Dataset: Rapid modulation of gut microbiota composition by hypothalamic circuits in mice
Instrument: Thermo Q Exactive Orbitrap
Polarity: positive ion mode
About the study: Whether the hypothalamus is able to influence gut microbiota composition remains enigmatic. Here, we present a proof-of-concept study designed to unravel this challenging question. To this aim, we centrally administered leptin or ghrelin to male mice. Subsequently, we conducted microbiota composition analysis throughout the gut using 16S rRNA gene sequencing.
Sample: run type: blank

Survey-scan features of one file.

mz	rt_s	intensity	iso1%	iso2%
144.138	1608	1.7e4	-	-
240.943	1611	5.6e4	-	-
196.097	1611	3.1e4	-	-
141.113	1615	4.0e5	-	-
72.081	1615	2.6e5	-	-
147.076	1615	1.4e5	-	-
134.081	1615	1.0e5	-	-
189.123	1615	8.6e4	-	-
201.123	1615	8.6e4	-	-
161.092	1615	8.2e4	-	-
148.097	1615	8.0e4	-	-
203.139	1615	7.7e4	-	-
215.139	1615	7.3e4	-	-
175.108	1615	6.9e4	-	-
192.077	1615	6.1e4	-	-
217.154	1615	5.2e4	-	-
181.072	1615	5.0e4	-	-
199.108	1615	5.0e4	-	-
292.227	1615	4.7e4	-	-
213.123	1615	4.4e4	-	-
227.139	1615	4.3e4	-	-
185.092	1615	3.8e4	-	-
210.112	1615	3.7e4	-	-
424.305	1615	2.8e4	-	-
378.873	1615	2.7e4	-	-
225.123	1615	2.6e4	-	-
170.081	1615	2.2e4	-	-
205.097	1615	1.9e4	-	-
212.103	1615	1.9e4	-	-
177.102	1615	1.8e4	-	-
83.080	1618	1.9e5	-	-
233.971	1618	3.6e4	-	-
183.896	1618	3.0e4	-	-
165.112	1618	2.9e4	-	-
392.315	1618	2.3e4	-	-
393.297	1618	2.2e4	-	-
244.997	1618	1.6e4	-	-
250.903	1621	1.1e5	-	-
210.916	1621	2.4e4	-	-
308.861	1621	2.3e4	-	-
